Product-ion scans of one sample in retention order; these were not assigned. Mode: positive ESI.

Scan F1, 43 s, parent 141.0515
m/z (Th),norm. int.
74.9516,6
79.0159,32
81.0568,4
85.0270,7
88.0227,100
88.0807,9
90.0210,10
97.0279,91
97.9908,21
98.9906,4
116.0024,6
118.9422,4
120.0406,6
124.1582,12
125.9817,7
130.0427,4
134.0107,5
138.0484,6

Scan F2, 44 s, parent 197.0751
m/z (Th),norm. int.
83.0487,14
96.9940,7
98.0222,12
106.0289,49
112.0758,7
115.0320,100
115.9958,7
133.0302,7
145.0679,7
146.9958,9
149.9654,10
152.0690,11
155.0165,8
156.0555,20
162.0558,8
164.0625,7
175.0265,14
177.0298,8

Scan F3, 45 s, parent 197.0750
m/z (Th),norm. int.
80.0463,10
84.0401,12
85.0616,12
97.0228,42
106.0264,60
107.0269,10
112.0872,12
115.0325,100
120.0258,9
122.0176,11
123.0769,8
149.0688,8
156.0531,37
161.0402,9
165.0063,9
167.0864,9
190.9867,9
193.0358,24

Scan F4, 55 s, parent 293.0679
m/z (Th),norm. int.
121.0675,12
122.0708,11
129.0222,14
138.0243,19
161.0704,8
163.0064,9
165.0527,10
178.0865,6
180.0429,9
189.0491,7
193.0175,10
202.0382,100
203.0449,7
211.0306,13
243.0471,7
275.0431,7
277.1221,8
291.1470,9

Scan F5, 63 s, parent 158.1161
m/z (Th),norm. int.
85.0316,8
98.9711,9
106.9911,25
109.0239,9
125.0040,24
128.9499,9
129.0627,10
129.9461,8
140.1082,53
141.1166,9
149.0143,11
150.0511,11
156.0935,5
158.1185,100

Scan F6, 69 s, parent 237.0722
m/z (Th),norm. int.
110.0721,11
113.9645,12
128.0603,8
136.0767,9
146.0524,16
170.0680,9
174.9820,15
176.0289,10
179.0716,16
180.0677,13
195.0387,8
208.0370,14
212.9090,6
219.0589,10
221.0787,14
227.0199,10
231.0185,13
237.0733,100

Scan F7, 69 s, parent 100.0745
m/z (Th),norm. int.
97.0079,15
100.0747,100

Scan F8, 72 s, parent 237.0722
m/z (Th),norm. int.
119.0179,7
130.0499,7
162.9787,8
166.0538,11
171.0036,9
174.0366,8
178.0936,7
179.1066,8
181.0525,7
191.0466,6
207.0623,9
214.9441,6
219.0678,9
220.0814,6
224.9991,6
231.0221,6
235.0513,6
237.0730,100

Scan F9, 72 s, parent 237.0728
m/z (Th),norm. int.
89.0570,14
108.0519,11
123.1250,12
130.0923,18
161.0586,10
165.0622,11
180.0994,14
193.9493,12
204.1344,14
211.9861,12
219.0631,12
220.2149,13
225.0426,11
230.0741,15
231.0120,12
232.0670,15
235.1351,13
237.0764,100

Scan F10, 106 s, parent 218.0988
m/z (Th),norm. int.
83.0757,10
91.0262,8
95.0261,31
104.0321,18
113.0350,60
116.0009,9
122.0422,34
124.9886,10
152.0595,16
153.0236,19
161.0661,65
162.0678,11
170.0683,100
171.0363,13
189.0414,19
190.0410,9
195.0565,13
207.0576,18

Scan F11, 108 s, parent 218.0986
m/z (Th),norm. int.
84.9572,11
95.0268,12
104.0304,39
113.0364,69
122.0412,100
124.9901,8
130.0659,18
142.9990,21
152.0558,8
160.9916,9
161.0133,9
161.0644,60
162.0667,11
170.0702,100
189.0442,36
207.0547,37
209.0900,7
218.0966,12

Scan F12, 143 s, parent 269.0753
m/z (Th),norm. int.
105.0691,13
107.0260,8
116.0298,6
121.0226,29
121.0633,10
130.0275,45
139.0311,6
155.0427,9
163.0410,16
164.0486,33
173.0528,7
177.0372,12
186.0435,100
191.0664,5
195.0477,50
223.0286,6
241.0368,12
269.0751,5

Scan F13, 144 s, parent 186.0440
m/z (Th),norm. int.
98.0182,10
103.0551,20
105.0678,41
107.0231,38
109.0214,9
112.0172,25
116.0300,28
121.0224,60
130.0266,100
139.0329,29
141.0437,38
145.0262,9
150.0478,18
159.0109,8
160.0155,9
163.0427,10
177.0202,13
186.0479,12

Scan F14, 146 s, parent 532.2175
m/z (Th),norm. int.
166.0713,2
205.0624,2
221.0607,2
231.0641,6
237.0873,3
250.0598,2
260.0667,2
265.0886,3
275.0905,9
293.0784,2
297.1130,4
325.1091,3
327.0846,3
342.1107,5
473.1441,100
474.1487,19
475.1424,5
532.2173,75

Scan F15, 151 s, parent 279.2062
m/z (Th),norm. int.
86.0939,19
87.1002,15
100.0723,14
120.0782,59
133.0642,34
137.0501,17
148.0677,15
152.0846,17
177.0727,24
224.0816,14
230.1664,14
234.0923,14
248.1184,19
258.1901,17
262.1518,14
262.1764,19
263.1381,18
279.2087,100

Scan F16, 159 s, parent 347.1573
m/z (Th),norm. int.
102.0681,6
108.0812,9
126.0913,10
130.0599,6
133.0882,14
137.0414,14
147.0928,6
148.0728,6
149.0883,7
204.0597,11
207.1176,8
210.0394,14
247.1413,10
269.1745,7
282.1829,6
312.0871,6
328.2623,7
347.1579,100

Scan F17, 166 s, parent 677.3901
m/z (Th),norm. int.
87.0406,24
89.0571,78
91.0480,20
111.0406,25
131.0671,16
133.0835,100
155.0695,18
166.0913,22
175.0949,31
177.1113,55
178.1179,16
221.1385,20
239.1483,23
287.1487,17
307.1645,21
674.3553,53
674.8593,63
675.3671,37

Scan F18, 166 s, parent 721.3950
m/z (Th),norm. int.
87.0430,12
89.0578,50
133.0863,31
163.0257,7
177.1105,18
221.1399,9
233.0669,11
251.0789,10
349.1816,8
419.2289,6
437.2322,18
481.2664,11
525.2862,10
569.3150,8
718.3810,47
718.8748,32
719.3860,16
721.3898,100

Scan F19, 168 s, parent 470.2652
m/z (Th),norm. int.
83.0854,4
124.0765,5
166.0861,9
197.1041,4
198.1140,3
211.1242,11
212.1274,3
213.1356,4
225.1387,4
227.1552,3
271.1440,8
272.1515,5
285.1596,5
344.1711,10
345.1795,42
346.1834,8
468.3073,8
470.2654,100

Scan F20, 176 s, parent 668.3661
m/z (Th),norm. int.
84.0789,6
134.0998,5
150.0893,47
151.0914,9
152.0749,8
180.1040,6
207.1137,9
233.1613,10
275.1752,38
276.1778,7
293.1862,17
343.1728,6
401.1921,7
525.2656,12
624.3718,8
666.3495,9
666.3826,7
668.3654,100

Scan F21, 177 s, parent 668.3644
m/z (Th),norm. int.
134.0946,34
150.0901,41
151.0925,22
191.0754,21
194.1226,41
220.0903,21
229.1344,24
238.1084,30
275.1697,24
277.1496,19
293.1881,19
319.1994,55
343.1662,31
345.1631,18
345.1909,18
482.2424,21
532.2089,19
668.3689,100

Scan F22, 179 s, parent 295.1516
m/z (Th),norm. int.
79.0547,12
107.0489,11
107.0866,9
118.0841,10
120.0397,15
135.0413,12
135.0719,15
169.0854,9
182.0844,9
192.0856,14
201.1047,9
210.0849,14
218.1214,10
233.0864,9
237.1338,9
255.0676,10
261.1532,8
295.1535,100

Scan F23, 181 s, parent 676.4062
m/z (Th),norm. int.
126.0895,3
204.0993,3
206.1162,2
225.0954,2
236.1305,2
237.1426,2
259.1418,4
266.1017,2
291.1639,3
323.1803,2
343.1640,3
366.2162,2
385.2345,2
426.2367,2
551.3209,9
552.3287,3
674.3843,3
676.4042,100

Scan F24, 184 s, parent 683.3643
m/z (Th),norm. int.
126.0922,10
178.0850,16
192.1009,12
194.1170,25
204.1014,31
205.1029,10
220.0949,24
222.1115,10
266.1023,100
267.1023,12
293.1852,17
303.1713,80
304.1732,14
319.1995,59
329.1852,21
345.1798,13
391.1886,92
392.1885,23

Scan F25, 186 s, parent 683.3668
m/z (Th),norm. int.
126.0900,9
134.0950,17
178.0858,21
192.1015,15
194.1147,39
195.1215,7
204.1002,13
220.0946,22
222.1136,12
266.1024,100
267.1050,12
293.1831,9
303.1726,32
319.1990,21
345.1830,10
391.1870,57
556.2631,9
681.3406,12

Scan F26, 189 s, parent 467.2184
m/z (Th),norm. int.
83.0824,50
126.0890,41
133.0946,32
208.1118,70
210.1217,43
220.1171,37
236.1089,93
265.1159,56
268.1331,54
280.1215,36
296.1281,97
297.1295,48
298.1454,97
299.1490,43
302.1302,33
324.1233,33
342.1301,100
421.2171,50

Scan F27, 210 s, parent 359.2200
m/z (Th),norm. int.
84.0797,8
86.1016,11
105.0291,7
166.0838,9
167.1036,9
171.1192,8
191.0863,6
205.1199,6
217.1689,7
237.0962,6
279.1306,8
293.2422,11
321.2218,6
323.2076,6
345.2114,6
348.7345,7
357.1135,6
359.2199,100

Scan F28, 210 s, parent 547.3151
m/z (Th),norm. int.
82.0351,10
137.0432,100
138.0486,21
139.0359,7
139.0494,13
233.1603,13
247.1736,9
255.1569,13
273.1269,10
404.1277,8
431.2266,10
469.2808,75
470.2790,15
487.2892,9
492.3120,9
530.3010,13
531.3029,14
545.3585,25

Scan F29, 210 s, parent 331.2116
m/z (Th),norm. int.
81.0678,12
83.0868,5
110.0707,4
120.0452,3
137.0441,62
139.1092,3
177.1625,6
201.0551,4
211.2261,10
211.2621,4
230.1164,3
278.1451,4
278.1687,4
281.1337,4
287.2170,5
308.2169,5
311.2768,8
331.2126,100

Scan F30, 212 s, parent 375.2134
m/z (Th),norm. int.
81.0687,10
128.0567,8
137.1363,10
143.0956,12
153.1331,8
159.1185,12
161.1357,8
183.1257,8
198.0468,12
208.1135,8
261.1865,15
295.0759,8
303.2245,8
329.2032,8
355.2682,12
373.2165,10
373.3052,9
375.2151,100

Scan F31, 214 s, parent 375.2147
m/z (Th),norm. int.
107.0836,13
115.0518,10
123.1092,14
126.1071,11
137.1036,12
171.1171,10
181.1115,12
237.1458,13
251.1060,12
256.1996,12
259.1806,11
277.2405,10
302.2368,10
314.1976,12
357.2768,12
373.1955,10
373.2742,12
375.2144,100

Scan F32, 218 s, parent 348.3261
m/z (Th),norm. int.
86.0894,12
91.0519,50
116.9833,11
123.1151,13
132.0659,11
147.0641,12
147.0783,11
149.1306,11
161.0670,15
174.0662,14
199.1048,12
200.0645,12
219.0720,11
229.0512,14
333.2043,12
346.1537,14
346.2195,32
348.3251,100

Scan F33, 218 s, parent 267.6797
m/z (Th),norm. int.
81.0683,18
83.0617,9
83.0833,47
95.0473,13
95.0826,15
97.0994,17
110.0694,100
111.0731,16
149.0601,15
156.0758,60
210.1426,9
235.1659,20
246.1563,38
247.1552,14
254.1479,13
265.1016,11
266.1376,14
266.1682,9

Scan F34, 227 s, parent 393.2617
m/z (Th),norm. int.
83.0859,7
86.0875,9
109.0991,9
118.0517,13
126.0901,14
136.1171,8
141.0695,8
145.1365,11
199.0863,8
199.1486,8
250.2537,12
263.2109,8
327.2691,9
337.2588,8
355.2609,18
374.2716,7
377.3232,11
393.2649,100

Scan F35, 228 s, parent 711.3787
m/z (Th),norm. int.
84.0768,14
152.0674,21
166.0851,18
284.1465,14
341.1626,15
343.1593,33
357.2044,17
401.1818,36
443.1983,49
444.1966,15
461.2076,76
462.2099,22
568.2842,27
569.2775,12
586.2911,100
587.2940,51
693.3572,16
711.3791,66

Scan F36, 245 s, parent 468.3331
m/z (Th),norm. int.
87.0428,4
93.0687,2
95.0852,12
121.1013,4
126.0564,3
128.1055,10
131.0869,3
135.1149,4
136.1102,3
151.1519,3
174.1180,3
187.1431,4
262.2516,7
263.2497,3
308.2588,100
309.2653,13
448.2715,3
466.3625,3

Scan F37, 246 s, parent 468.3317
m/z (Th),norm. int.
81.0690,4
84.0788,9
86.0954,6
93.0670,3
128.1047,4
133.1026,2
137.0450,3
145.1317,3
170.1175,5
187.1435,10
188.1515,3
262.2536,5
308.2586,100
309.2629,16
310.2642,3
465.4034,14
466.4056,7
468.3307,3

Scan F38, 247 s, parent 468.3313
m/z (Th),norm. int.
81.0691,3
84.0801,13
86.0946,5
87.0406,5
95.0852,3
128.1037,6
137.0444,3
170.1166,10
174.1131,6
187.1415,9
262.2531,10
263.2524,4
308.2572,100
309.2610,7
350.3027,8
447.4097,3
465.4008,11
466.4079,8

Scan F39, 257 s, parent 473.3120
m/z (Th),norm. int.
81.0656,4
93.0693,3
94.0357,2
113.0595,4
119.0343,8
121.0663,3
121.1011,2
137.0450,100
138.0459,4
153.0396,2
303.2580,2
473.3137,39

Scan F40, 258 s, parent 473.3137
m/z (Th),norm. int.
85.0282,7
95.0841,4
101.0578,6
108.0749,3
109.0990,5
110.0744,3
119.0326,3
129.0703,3
135.1123,3
137.0448,100
138.0426,3
153.0388,9
180.1060,4
193.1199,3
301.2443,4
312.2926,3
471.2950,19
473.3142,44

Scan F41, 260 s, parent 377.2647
m/z (Th),norm. int.
83.0080,7
107.0844,6
119.0836,6
142.0817,7
178.0715,7
229.1559,7
230.1192,8
276.2964,6
278.2430,7
308.2118,7
318.2604,7
334.1538,8
347.6997,7
354.8002,9
357.2750,9
375.2651,11
375.3494,7
377.2672,100

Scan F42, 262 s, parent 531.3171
m/z (Th),norm. int.
85.0161,4
97.0974,5
103.0412,5
107.0853,9
110.0353,4
121.0985,5
136.0134,13
144.0686,4
146.0658,5
152.0551,21
153.0386,67
154.0268,9
163.1453,4
179.0763,4
368.2619,7
513.2935,8
529.3494,5
531.3147,100

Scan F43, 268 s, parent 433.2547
m/z (Th),norm. int.
76.0388,4
81.0696,2
95.0819,2
121.0633,2
133.1035,1
137.0439,2
142.0774,1
159.0744,1
189.1641,1
329.2120,4
331.2246,3
340.2753,1
413.3014,1
414.2986,2
415.2991,1
431.2405,40
431.3731,1
433.2559,100

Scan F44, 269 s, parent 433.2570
m/z (Th),norm. int.
81.0698,1
83.0860,1
116.0705,1
175.1485,1
275.2400,2
312.2881,2
327.2837,1
329.1872,1
329.2155,2
333.2320,1
371.3347,2
388.1968,1
398.3410,2
413.3117,1
416.3354,2
431.2397,29
431.3035,3
433.2563,100

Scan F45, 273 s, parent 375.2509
m/z (Th),norm. int.
93.0606,5
102.0559,5
109.0772,5
114.0563,5
120.0725,9
148.1249,6
208.1733,7
233.1888,6
235.2110,6
240.2727,8
247.1533,5
308.3071,7
338.3022,7
355.1763,5
355.2860,5
356.3212,15
358.3172,6
375.2509,100

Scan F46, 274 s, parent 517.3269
m/z (Th),norm. int.
79.0526,2
81.0709,1
85.0268,1
91.0531,2
93.0427,3
93.0699,1
95.0581,1
95.0854,3
103.0361,5
105.0695,1
121.0388,22
122.0395,2
136.0621,1
137.0481,2
139.0495,60
430.3433,2
517.3276,100

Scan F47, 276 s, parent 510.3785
m/z (Th),norm. int.
93.0697,3
130.0807,4
132.0954,3
136.0131,5
136.0613,4
154.0432,5
174.1160,3
203.1408,3
231.1337,3
295.2670,3
304.3021,10
336.1945,3
350.3060,100
351.3065,21
464.3756,5
484.1880,3
507.3080,4
510.3751,8

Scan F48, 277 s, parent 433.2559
m/z (Th),norm. int.
121.0639,2
133.1005,2
141.0650,2
157.0956,2
161.1262,2
165.1001,2
180.1018,3
273.2212,2
309.0682,2
312.2997,2
331.1765,2
331.2269,2
355.2250,3
373.2477,2
397.3280,2
431.2468,3
431.2969,2
433.2554,100

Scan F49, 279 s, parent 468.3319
m/z (Th),norm. int.
84.0436,2
98.0591,8
99.0591,3
126.0539,37
144.0656,10
172.0587,8
190.0704,100
191.0736,8
303.2705,3
422.3269,2
468.3300,13

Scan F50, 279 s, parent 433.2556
m/z (Th),norm. int.
81.0736,6
86.0943,5
109.0560,6
121.0356,8
137.0950,5
147.1080,6
167.1284,6
195.1230,6
203.1734,6
240.1424,6
268.2599,6
323.1430,6
331.2215,9
337.2907,6
395.2965,6
415.3131,9
431.3859,6
433.2558,100

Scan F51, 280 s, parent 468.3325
m/z (Th),norm. int.
84.0419,2
98.0602,18
126.0542,41
144.0641,6
172.0594,9
187.1451,2
190.0710,100
191.0739,3

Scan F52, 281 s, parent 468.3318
m/z (Th),norm. int.
80.0487,4
97.1004,2
98.0583,10
126.0548,28
144.0645,6
172.0602,11
190.0711,100
468.3326,15

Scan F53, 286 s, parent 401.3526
m/z (Th),norm. int.
84.0823,10
86.0965,12
94.0640,7
95.0825,8
98.0552,7
122.0593,8
137.0461,8
150.1259,12
163.1570,9
240.2686,43
241.2575,8
278.1821,9
296.2910,17
338.2719,7
347.2944,7
383.3375,8
384.3281,11
401.3495,100

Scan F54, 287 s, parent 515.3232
m/z (Th),norm. int.
103.0383,4
137.0450,91
138.0489,7
301.2512,2
473.3192,2
515.3227,100

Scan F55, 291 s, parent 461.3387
m/z (Th),norm. int.
81.0679,2
85.0279,1
95.0580,4
97.0726,1
122.0726,1
141.0652,56
142.0686,6
173.0947,1
173.1367,2
181.1010,2
199.1468,1
243.1331,1
291.0665,1
379.2226,1
458.3081,1
458.3820,2
459.3279,3
461.3374,100

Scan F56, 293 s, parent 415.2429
m/z (Th),norm. int.
81.0360,4
107.0670,5
135.0422,5
136.0738,4
149.1012,4
149.1329,5
162.0824,4
164.1124,4
212.0414,5
216.1349,5
219.1328,5
313.2112,16
333.2929,4
337.2134,6
384.3249,9
398.3430,7
401.3516,12
415.2449,100

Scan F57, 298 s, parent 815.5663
m/z (Th),norm. int.
125.0211,2
359.2611,2
415.2434,16
416.2511,8
417.2644,2
419.2788,100
420.2808,26
421.2835,5

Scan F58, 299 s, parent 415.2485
m/z (Th),norm. int.
100.0769,5
109.0664,5
133.0671,6
133.1004,6
137.0450,8
137.1265,5
143.0892,5
156.0777,5
216.1903,4
235.0974,4
282.1717,6
285.1751,5
313.2114,5
327.2305,5
366.2881,5
381.2872,5
413.3188,7
415.2455,100

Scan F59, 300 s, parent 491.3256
m/z (Th),norm. int.
81.0332,4
94.0402,3
116.0695,5
119.0356,5
137.0452,100
138.0500,8
158.0853,4
219.0759,5
235.2459,3
259.2417,5
277.2541,6
278.2658,3
295.2606,3
303.2721,4
393.0243,3
393.2895,3
473.3279,3
491.3233,72

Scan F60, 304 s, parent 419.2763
m/z (Th),norm. int.
97.0601,2
125.0219,3
131.0867,1
151.1502,1
166.0829,2
177.0877,1
303.2760,2
317.2526,2
357.2340,4
358.2395,2
359.2628,2
373.3143,1
379.3106,1
401.3525,1
403.3633,1
408.7776,2
417.2616,48
419.2763,100

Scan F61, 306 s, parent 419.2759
m/z (Th),norm. int.
81.0689,3
85.0623,3
97.0664,4
133.0970,3
135.1138,4
161.1342,3
177.0857,4
227.1752,3
236.1727,3
315.2374,8
339.2343,9
357.2773,5
359.3031,7
399.3676,3
401.3727,4
417.2617,100
417.3431,4
419.2754,34

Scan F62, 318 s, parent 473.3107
m/z (Th),norm. int.
91.0519,2
109.1003,2
110.0333,9
121.0645,2
131.0855,2
136.0143,5
153.0395,100
154.0235,9
222.1071,2
285.2603,3
303.2678,15
473.3131,37

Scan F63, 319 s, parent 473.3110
m/z (Th),norm. int.
81.0699,3
95.0848,4
110.0325,10
136.0102,5
153.0398,100
154.0224,8
154.0422,5
303.2699,10
304.2642,4
473.3124,40

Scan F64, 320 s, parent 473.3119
m/z (Th),norm. int.
81.0733,4
95.0650,3
110.0323,11
119.0854,3
135.1138,3
136.0123,11
153.0398,100
154.0212,8
154.0398,6
156.1197,3
173.1317,3
198.0555,3
285.2574,3
303.2702,14
304.2783,4
416.3282,3
471.3255,3
473.3110,31

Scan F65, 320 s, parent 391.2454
m/z (Th),norm. int.
81.0662,6
98.9853,5
109.0994,3
118.0480,4
119.0899,11
133.1009,4
137.0453,4
148.0779,3
167.0814,4
195.1097,3
222.1174,4
258.1026,4
296.2551,3
320.2243,4
357.2642,3
389.2759,5
389.3200,4
391.2474,100

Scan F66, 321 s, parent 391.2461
m/z (Th),norm. int.
81.0671,6
97.1071,5
123.1122,3
131.0836,3
137.0441,3
161.1023,3
173.0438,4
187.0251,3
191.1503,5
301.2216,4
320.3133,4
331.2284,10
351.2393,4
354.3238,3
357.2771,5
386.3037,4
389.3410,4
391.2474,100

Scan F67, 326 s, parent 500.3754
m/z (Th),norm. int.
91.0548,10
93.0685,10
94.0735,2
102.0526,4
103.0525,7
121.0637,100
122.0665,5
137.0437,6
147.1087,2
162.0917,4
180.1029,4
222.1123,88
223.1140,14
440.3561,3
497.3021,2
497.3340,3
498.3123,2
500.3744,64

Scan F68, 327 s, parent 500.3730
m/z (Th),norm. int.
81.0677,4
97.0976,3
103.0539,8
121.0637,75
122.0671,4
137.0444,8
149.0955,3
180.0976,9
182.1102,3
222.1125,100
223.1153,17
418.2769,4
440.3391,3
462.3719,4
497.3130,4
497.3696,4
498.3324,3
500.3740,63

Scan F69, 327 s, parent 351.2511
m/z (Th),norm. int.
95.0777,9
98.9632,8
121.0136,11
123.0814,10
123.1148,14
137.1258,8
150.1354,9
173.1125,10
181.1183,10
185.0624,11
197.1204,11
249.1148,8
277.0706,11
289.2903,9
306.2738,8
334.3203,8
339.2883,10
351.2548,100

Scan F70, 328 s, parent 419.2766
m/z (Th),norm. int.
86.0925,3
105.0695,2
153.1314,2
159.1155,2
165.9901,2
207.1737,3
222.0271,3
246.1087,3
248.1722,3
266.2425,2
273.2245,3
302.2481,2
325.2862,3
357.2380,6
357.8532,3
384.3424,3
417.2615,17
419.2781,100

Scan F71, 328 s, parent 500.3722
m/z (Th),norm. int.
121.0646,67
137.0452,6
155.0514,6
161.1375,6
180.1018,7
217.2004,8
222.0823,9
222.1117,100
223.1541,7
277.1796,9
281.2339,7
301.0865,6
318.2232,6
333.2432,6
440.3546,6
482.3249,8
498.3236,12
498.3679,7

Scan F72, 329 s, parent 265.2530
m/z (Th),norm. int.
81.0681,16
83.0828,20
95.0859,27
97.0638,20
97.1026,8
107.0844,11
109.1001,31
111.1168,10
121.1016,19
123.1160,12
135.1161,21
137.1377,7
149.1336,19
163.1484,14
191.1768,8
247.2428,55
248.2479,8
265.2541,100

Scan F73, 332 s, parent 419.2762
m/z (Th),norm. int.
79.0532,3
81.0692,3
95.0853,3
109.0989,2
111.1157,2
125.0242,2
137.0586,59
138.0649,9
151.0815,2
165.0914,3
177.0906,5
188.0842,2
203.1055,5
207.1004,6
217.1245,7
245.1378,2
417.3343,27
419.2777,100

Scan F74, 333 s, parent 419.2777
m/z (Th),norm. int.
95.0906,4
109.0652,7
131.0458,4
137.0593,92
138.0617,8
151.0761,6
163.0741,4
165.1118,4
175.0759,7
177.0923,10
178.0921,4
203.1051,6
207.0995,4
208.1041,6
360.2564,4
417.2662,6
417.3381,31
419.2794,100

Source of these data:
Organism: Homo sapiens
MS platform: maXis
Material: feces
Method: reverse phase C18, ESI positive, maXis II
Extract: methanol-water (1:1)
Clinical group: healthy
Data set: twin study
Tags: fecal, NAFLD, twins
